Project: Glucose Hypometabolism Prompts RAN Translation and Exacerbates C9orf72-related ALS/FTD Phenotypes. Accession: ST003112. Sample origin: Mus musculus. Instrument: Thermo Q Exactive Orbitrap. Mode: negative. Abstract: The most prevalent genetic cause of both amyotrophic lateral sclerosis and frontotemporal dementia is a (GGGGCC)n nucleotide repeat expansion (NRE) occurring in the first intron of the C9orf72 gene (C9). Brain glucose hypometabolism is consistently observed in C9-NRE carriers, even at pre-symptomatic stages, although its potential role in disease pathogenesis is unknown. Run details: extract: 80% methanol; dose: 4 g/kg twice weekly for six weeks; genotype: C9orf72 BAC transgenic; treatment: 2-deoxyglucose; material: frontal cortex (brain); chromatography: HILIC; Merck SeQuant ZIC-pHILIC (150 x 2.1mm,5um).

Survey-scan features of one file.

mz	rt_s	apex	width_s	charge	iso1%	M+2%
152.986	832	6.9e5	13	1	4	4
96.970	833	1.6e6	80	-	-	-
174.041	837	2.2e6	40	1	7	1
174.947	840	5.8e5	43	-	-	-
252.924	840	5.0e5	38	-	-	-
89.024	844	3.5e6	22	-	-	-
236.023	846	1.5e6	10	1	8	4
194.906	846	3.6e5	104	-	-	-
225.007	855	3.8e5	16	1	9	5
607.174	856	6.7e6	12	1	27	6
285.073	856	5.3e6	17	1	13	2
401.060	856	3.2e6	19	1	12	3
325.065	856	5.1e5	17	1	12	-
112.986	856	3.5e5	5	-	-	-
303.083	858	2.8e7	17	1	12	2
89.024	858	3.4e6	12	-	-	-
353.004	863	4.2e5	14	1	9	-
88.004	865	6.3e5	34	-	-	-
261.073	868	5.2e5	11	1	11	3
133.014	869	5.1e5	52	-	-	-
289.068	873	8.0e5	12	1	12	-
247.057	873	5.3e5	12	1	9	3
88.988	874	7.2e5	14	1	3	-
96.960	875	1.8e6	5	-	-	-
401.050	879	2.1e6	12	1	12	3
442.017	882	5.2e5	18	-	-	-
96.960	883	4.9e6	10	-	-	-
194.927	883	1.4e6	7	-	-	-
252.915	883	9.3e5	12	-	-	-
174.937	883	8.3e5	12	-	-	-
336.016	883	5.6e5	13	1	9	5
270.925	885	2.1e6	13	-	-	-
348.903	885	7.9e5	14	1	16	14
205.035	886	4.3e5	47	-	-	-
89.024	887	3.2e6	30	-	-	-
88.004	887	6.3e5	13	-	-	-
246.062	892	5.6e5	11	1	10	-
138.971	898	9.6e6	13	1	2	4
306.076	899	5.5e5	23	-	-	-
121.029	900	8.1e5	30	-	-	-
230.997	905	2.1e6	10	1	8	4
147.030	905	3.8e5	202	-	-	-
145.098	907	1.5e6	15	1	6	-
155.002	912	1.8e6	89	-	-	-
129.019	913	3.6e6	14	1	6	1
112.986	913	4.2e5	19	-	-	-
173.009	914	1.1e7	13	1	7	1
96.970	914	9.3e5	6	-	-	-
121.029	914	9.2e5	8	-	-	-
85.029	914	4.0e5	15	1	4	-
88.004	916	6.6e5	28	-	-	-
111.009	917	1.9e6	37	1	6	1
294.993	920	8.3e5	44	1	6	3
191.020	921	4.9e7	43	1	7	1
372.970	922	1.1e6	24	1	15	7
96.970	922	8.0e5	11	-	-	-
87.009	922	4.7e5	197	-	-	-
89.024	923	3.4e6	8	-	-	-
205.035	927	9.1e5	13	1	7	2
155.002	931	1.7e6	10	-	-	-
124.040	931	6.9e5	137	-	-	-
88.004	931	6.4e5	16	-	-	-
96.970	932	8.1e5	5	-	-	-
130.087	932	6.2e5	8	-	-	-
230.529	933	1.0e6	14	2	15	-
462.067	935	6.9e5	15	1	16	4
173.104	936	3.1e6	21	1	7	-
121.029	936	8.8e5	36	-	-	-
88.004	936	6.3e5	11	-	-	-
116.072	936	4.6e5	151	-	-	-
179.014	936	4.2e5	101	-	-	-
112.986	936	3.8e5	10	-	-	-
96.970	937	7.9e5	5	-	-	-
89.024	938	3.3e6	28	-	-	-
112.986	942	3.6e5	114	-	-	-
130.087	943	6.5e5	8	-	-	-
117.019	947	8.9e5	258	-	-	-
129.019	947	4.9e5	6	-	-	-
154.966	956	3.5e5	15	-	-	-
89.024	968	2.6e6	7	-	-	-
121.030	968	8.3e5	8	-	-	-
89.024	981	2.7e6	7	-	-	-
129.019	981	2.0e6	17	1	6	1
173.009	981	1.1e6	15	1	7	2
116.072	981	4.1e5	107	-	-	-
89.024	984	2.9e6	5	-	-	-
155.002	984	1.7e6	112	-	-	-
89.024	990	2.8e6	7	-	-	-
96.970	997	5.8e5	59	-	-	-
99.006	1001	5.5e5	110	-	-	-
89.024	1008	2.9e6	9	-	-	-
172.958	1008	1.6e6	97	-	-	-
121.029	1018	8.3e5	15	-	-	-
179.014	1026	6.0e5	90	-	-	-
89.024	1029	2.9e6	9	-	-	-
232.979	1029	5.0e5	94	-	-	-
130.087	1031	6.2e5	105	-	-	-
141.017	1035	4.3e6	109	-	-	-
89.024	1036	3.0e6	9	-	-	-
89.024	1039	2.7e6	9	-	-	-
179.014	1048	7.2e5	24	-	-	-
221.025	1049	7.7e5	136	1	7	2
75.009	1049	3.8e5	251	-	-	-
320.062	1051	6.4e5	9	1	12	3
124.040	1052	7.2e5	120	-	-	-
